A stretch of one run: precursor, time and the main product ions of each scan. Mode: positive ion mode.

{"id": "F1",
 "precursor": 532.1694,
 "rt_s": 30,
 "peak_list": [[146.0343, 79], [162.0319, 291], [164.0478, 999], [165.0506, 124], [176.0486, 216], [177.0562, 124], [190.0285, 68], [325.1071, 208], [353.1032, 117], [381.1004, 306]]}

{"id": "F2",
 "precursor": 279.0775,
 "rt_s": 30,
 "peak_list": [[92.0169, 318], [108.0145, 635], [122.0429, 95], [124.0592, 999], [155.9877, 562], [186.0130, 394], [204.0250, 510], [205.0262, 84], [213.0935, 176], [279.0763, 88]]}

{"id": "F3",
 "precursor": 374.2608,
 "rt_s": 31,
 "peak_list": [[105.0390, 60], [159.0911, 72], [161.0732, 63], [171.0607, 66], [173.0727, 72], [185.0739, 59], [189.0714, 62], [311.1870, 56], [356.2502, 98], [374.2599, 999]]}

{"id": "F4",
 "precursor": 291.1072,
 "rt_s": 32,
 "peak_list": [[105.0413, 112], [109.0357, 98], [131.0623, 94], [135.0531, 103], [157.1064, 78], [159.0934, 75], [161.0711, 150], [258.1906, 999], [259.1945, 110], [291.1070, 134]]}

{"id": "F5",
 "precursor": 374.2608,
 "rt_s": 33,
 "peak_list": [[119.0580, 98], [131.0595, 94], [133.0751, 106], [157.0775, 79], [159.0563, 90], [189.0701, 93], [311.1889, 102], [356.2466, 125], [359.1729, 84], [374.2616, 999]]}

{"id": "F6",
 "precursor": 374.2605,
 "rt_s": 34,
 "peak_list": [[105.0408, 165], [107.0552, 155], [131.0584, 143], [135.0544, 165], [143.0597, 145], [157.0763, 122], [173.0740, 189], [175.0895, 173], [356.2486, 207], [374.2610, 999]]}

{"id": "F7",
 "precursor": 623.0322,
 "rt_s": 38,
 "peak_list": [[393.9635, 176], [413.9705, 111], [415.9662, 109], [455.9832, 166], [475.9895, 198], [477.9850, 307], [540.0040, 837], [541.0060, 102], [558.0153, 275], [623.0319, 999]]}

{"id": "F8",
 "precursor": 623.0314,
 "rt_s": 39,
 "peak_list": [[331.9432, 108], [393.9631, 193], [413.9706, 130], [415.9666, 135], [455.9817, 178], [475.9893, 190], [477.9857, 344], [540.0042, 863], [558.0153, 274], [623.0315, 999]]}

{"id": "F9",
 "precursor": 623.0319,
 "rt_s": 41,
 "peak_list": [[331.9442, 90], [393.9629, 189], [413.9698, 101], [415.9658, 115], [455.9826, 151], [475.9900, 193], [477.9852, 318], [540.0037, 804], [558.0155, 284], [623.0314, 999]]}

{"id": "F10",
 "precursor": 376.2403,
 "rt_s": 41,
 "peak_list": [[107.0561, 410], [119.0576, 373], [131.0580, 367], [133.0743, 285], [143.0619, 286], [147.0539, 266], [169.0799, 294], [187.0565, 312], [317.1254, 416], [376.2378, 999]]}

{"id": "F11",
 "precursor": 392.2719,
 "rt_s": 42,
 "peak_list": [[105.0402, 301], [119.0596, 300], [131.0598, 364], [133.0741, 344], [135.0552, 293], [145.0741, 299], [147.0552, 344], [161.0726, 399], [390.1887, 291], [392.2729, 999]]}

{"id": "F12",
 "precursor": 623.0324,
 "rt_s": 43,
 "peak_list": [[393.9644, 182], [413.9706, 139], [415.9663, 122], [455.9829, 173], [475.9894, 188], [477.9859, 325], [540.0038, 890], [541.0073, 111], [558.0154, 279], [623.0318, 999]]}

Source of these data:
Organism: Sarcophyton glaucum
MS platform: maXis
Run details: material: soft coral tissue, dried; method: C18 reverse phase, ESI positive, maXis; latitude and longitude as deposited: 7.31 N, 134.52 E; genotype: clade D; extract: dichloromethane-methanol (1:1)
Data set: Sarcophyton coral samples from Palau
MassIVE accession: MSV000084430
